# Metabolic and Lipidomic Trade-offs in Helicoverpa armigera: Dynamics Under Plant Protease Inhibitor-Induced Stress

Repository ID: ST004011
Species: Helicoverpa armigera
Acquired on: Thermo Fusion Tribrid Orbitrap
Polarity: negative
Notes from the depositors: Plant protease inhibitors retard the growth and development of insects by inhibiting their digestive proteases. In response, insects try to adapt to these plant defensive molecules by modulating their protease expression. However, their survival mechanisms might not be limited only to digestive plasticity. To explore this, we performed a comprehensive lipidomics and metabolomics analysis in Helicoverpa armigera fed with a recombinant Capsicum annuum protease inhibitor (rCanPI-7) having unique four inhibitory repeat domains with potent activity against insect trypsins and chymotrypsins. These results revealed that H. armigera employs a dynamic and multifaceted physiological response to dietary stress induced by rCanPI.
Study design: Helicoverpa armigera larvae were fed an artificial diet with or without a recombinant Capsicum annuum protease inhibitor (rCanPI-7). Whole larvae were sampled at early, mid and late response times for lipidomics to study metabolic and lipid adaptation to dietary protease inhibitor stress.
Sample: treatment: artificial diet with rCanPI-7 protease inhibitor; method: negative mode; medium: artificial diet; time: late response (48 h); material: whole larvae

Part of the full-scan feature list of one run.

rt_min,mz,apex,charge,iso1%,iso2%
8.48,257.0520,1.4e4,-,-,-
8.48,377.3063,1.1e4,-,-,-
8.48,699.4604,1.0e4,-,-,-
8.48,553.4480,9.8e3,-,-,-
8.48,650.4589,9.7e3,-,-,-
8.51,399.1846,5.6e4,-,-,-
8.51,1014.4791,5.2e4,1,45,-
8.51,807.5249,4.6e4,1,54,-
8.51,815.5031,4.1e4,1,42,-
8.51,746.4988,4.1e4,-,-,-
8.51,310.9311,3.5e4,-,-,-
8.51,468.8969,3.4e4,-,-,-
8.51,473.2828,2.6e4,-,-,-
8.51,645.4857,2.4e4,1,33,-
8.51,461.1444,2.2e4,-,-,-
8.51,875.5110,2.0e4,1,55,-
8.51,951.4783,2.0e4,-,-,-
8.51,381.1954,2.0e4,-,-,-
8.51,603.4403,1.9e4,-,-,-
8.51,350.8431,1.9e4,-,-,-
8.51,470.1979,1.9e4,-,-,-
8.51,329.2698,1.8e4,-,-,-
8.51,710.4851,1.7e4,1,45,-
8.51,630.4593,1.6e4,-,-,-
8.51,418.8307,1.6e4,-,-,-
8.51,486.8184,1.4e4,-,-,-
8.51,458.1451,1.4e4,-,-,-
8.51,409.1929,1.2e4,-,-,-
8.51,943.4997,1.2e4,-,-,-
8.51,599.3625,1.1e4,-,-,-
8.51,1151.4590,1.1e4,-,-,-
8.51,329.1525,1.0e4,-,-,-
8.51,622.7932,1.0e4,-,-,-
8.54,747.5161,7.0e4,1,41,-
8.54,712.5013,6.8e4,1,41,-
8.54,265.1481,2.9e4,-,-,-
8.54,883.4902,2.6e4,1,46,-
8.54,325.1844,2.0e4,-,-,-
8.54,948.5064,1.6e4,-,-,-
8.54,667.4798,1.2e4,-,-,-
8.54,421.3097,1.1e4,-,-,-
8.54,715.5044,1.0e4,-,-,-
8.54,507.8761,9.8e3,-,-,-
8.57,926.5240,7.0e4,-,-,-
8.57,447.3482,2.7e4,-,-,-
8.57,564.4040,1.8e4,-,-,-
8.60,834.5511,4.0e4,1,50,-
8.60,1055.6144,2.7e4,1,66,-
8.60,1039.6291,2.4e4,1,68,-
8.60,1045.4803,2.1e4,1,57,-
8.60,309.2801,1.9e4,-,-,-
8.60,588.1706,1.6e4,-,-,-
8.60,409.2054,1.5e4,-,-,-
8.60,961.6632,1.5e4,-,-,-
8.60,1064.5291,1.1e4,-,-,-
8.60,843.5255,1.1e4,-,-,-
8.63,841.5184,7.1e4,-,-,-
8.63,1075.5826,6.3e4,1,74,37
8.63,772.5148,6.2e4,-,-,-
8.63,909.5061,4.5e4,1,54,-
8.63,1000.6163,4.5e4,1,59,24
8.63,728.4885,4.0e4,1,44,-
8.63,977.4928,3.3e4,1,58,-
8.63,763.5004,2.5e4,-,-,-
8.63,879.5038,2.2e4,-,-,-
8.63,983.5871,2.0e4,1,55,-
8.63,506.2434,1.9e4,-,-,-
8.63,443.2290,1.5e4,-,-,-
8.63,831.4887,1.4e4,1,53,-
8.63,359.1534,1.2e4,-,-,-
8.63,1019.5637,1.2e4,1,86,-
8.63,427.2155,1.2e4,-,-,-
8.63,557.2408,9.3e3,-,-,-
8.66,730.5042,3.8e4,1,44,-
8.66,657.4855,3.0e4,1,54,-
8.66,1097.5803,2.9e4,1,80,-
8.66,569.4691,2.6e4,-,-,-
8.66,701.4736,2.1e4,1,44,-
8.66,928.5540,2.0e4,1,55,-
8.66,1043.5122,1.8e4,1,66,-
8.66,837.4486,1.0e4,-,-,-
8.69,816.5406,4.5e4,1,44,-
8.69,611.4298,1.5e4,-,-,-
8.69,996.5417,1.4e4,-,-,-
8.69,443.2312,1.3e4,-,-,-
8.69,443.2661,1.3e4,-,-,-
8.69,769.4605,1.2e4,-,-,-
8.69,1048.5332,9.7e3,-,-,-
8.72,855.5037,6.7e4,1,47,-
8.72,818.5567,4.8e4,1,45,-
8.72,608.4255,1.4e4,-,-,-
8.72,439.3220,1.1e4,-,-,-
8.72,737.4313,9.6e3,-,-,-
8.75,691.5038,3.8e4,1,38,-
8.75,764.5041,1.2e4,-,-,-
8.75,597.3930,1.1e4,-,-,-
8.75,892.4940,9.5e3,-,-,-
8.78,727.4888,2.9e4,-,-,-
8.78,795.4763,1.5e4,1,77,-
8.78,863.4637,1.4e4,1,71,-
8.81,623.4171,9.1e4,1,39,-
8.81,623.3242,3.7e4,1,38,-
8.81,910.5435,3.0e4,1,55,-
8.81,607.4221,2.7e4,-,-,-
8.81,912.5595,2.5e4,1,46,-
8.81,978.5307,2.1e4,1,54,-
8.81,555.3572,1.4e4,-,-,-
8.81,1046.5181,1.3e4,-,-,-
8.81,713.2932,1.3e4,-,-,-
8.81,662.8305,9.5e3,-,-,-
8.84,693.4954,9.0e4,1,45,-
8.84,683.4664,3.6e4,-,-,-
8.84,807.4730,2.8e4,1,62,-
8.84,613.3881,2.2e4,1,43,-
8.84,751.4884,2.1e4,1,43,-
8.84,980.5468,1.8e4,1,56,-
8.84,819.4765,1.1e4,-,-,-
8.87,738.5086,6.2e4,1,44,11
8.87,619.4223,1.6e4,-,-,-
8.87,581.3522,1.3e4,-,-,-
8.87,555.3164,1.3e4,-,-,-
8.87,870.5295,1.2e4,-,-,-
8.87,685.4640,1.0e4,-,-,-
8.87,1181.4549,1.0e4,-,-,-
8.90,707.3993,8.7e4,1,37,-
8.90,656.4023,3.7e4,1,42,-
8.90,842.5222,3.2e4,-,-,-
8.90,753.3893,1.4e4,1,71,-
8.90,1113.4676,1.3e4,1,57,-
8.90,445.3325,1.3e4,-,-,-
8.90,899.4769,1.1e4,-,-,-
8.93,782.4773,4.1e4,-,-,-
8.93,780.4826,1.4e4,-,-,-
8.96,957.4664,6.9e4,1,54,17
8.96,1025.4540,5.2e4,1,61,19
8.96,569.4801,3.7e4,1,38,-
8.96,721.4938,3.4e4,1,49,31
8.96,1161.4288,3.0e4,-,-,-
8.96,1015.4262,1.5e4,1,65,-
8.96,770.4956,1.4e4,-,-,-
8.96,963.5841,1.3e4,-,-,-
8.96,948.4409,1.2e4,-,-,-
8.96,661.3939,1.1e4,-,-,-
8.96,703.5050,1.1e4,-,-,-
8.99,767.4877,3.9e4,1,50,-
8.99,1093.4411,3.6e4,1,68,-
8.99,743.4754,3.3e4,1,43,-
8.99,811.4630,3.2e4,1,40,-
8.99,879.4505,2.0e4,-,-,-
8.99,645.4619,1.2e4,-,-,-
8.99,505.3326,1.2e4,-,-,-
8.99,597.5009,9.5e3,-,-,-
9.02,711.5058,3.4e4,-,-,-
9.02,522.9148,9.7e3,-,-,-
9.05,733.5145,4.2e4,1,46,-
9.05,325.2021,2.1e4,-,-,-
9.05,341.3061,2.0e4,-,-,-
9.05,693.5428,1.7e4,1,46,-
9.05,1162.4315,1.4e4,-,-,-
9.05,495.4058,1.3e4,-,-,-
9.05,787.4134,1.1e4,-,-,-
9.08,729.4543,5.8e4,1,52,-
9.08,846.5297,3.6e4,1,65,-
9.08,758.4774,3.3e4,1,50,-
9.08,629.4556,2.4e4,-,-,-
9.08,771.4259,1.8e4,-,-,-
9.11,933.4167,2.0e4,1,46,-
9.11,1001.4043,1.5e4,-,-,-
9.11,609.4855,1.5e4,-,-,-
9.11,517.3902,1.2e4,-,-,-
9.11,545.4216,1.2e4,-,-,-
9.11,249.9639,1.0e4,-,-,-
9.14,627.4039,6.8e4,1,33,29
9.14,725.5005,5.5e4,1,53,-
9.14,635.4511,5.4e4,1,43,-
9.14,521.4214,4.8e4,1,29,-
9.14,797.4418,3.6e4,1,54,-
9.14,604.8722,2.7e4,-,-,-
9.14,865.4292,2.6e4,1,52,-
9.14,703.4386,2.5e4,1,46,-
9.14,769.5041,1.8e4,-,-,-
9.14,535.4374,1.7e4,-,-,-
9.14,839.4137,1.4e4,-,-,-
9.14,864.5977,1.2e4,-,-,-
9.14,589.4108,1.1e4,-,-,-
9.14,572.4409,1.0e4,-,-,-
9.14,907.4012,9.3e3,-,-,-
9.14,461.3639,9.3e3,-,-,-
9.17,523.4371,9.7e4,1,35,-
9.17,792.8607,3.3e4,-,-,-
9.17,705.4201,2.3e4,1,52,-
9.17,860.8480,2.1e4,-,-,-
9.17,654.4232,2.0e4,1,45,-
9.17,489.4164,1.8e4,-,-,-
9.17,364.8778,1.5e4,-,-,-
9.17,296.8903,1.3e4,-,-,-
9.17,719.4255,1.0e4,-,-,-
9.17,1069.3907,9.3e3,-,-,-
9.20,595.4851,7.0e4,1,14,-
9.20,589.2977,5.4e4,1,35,35
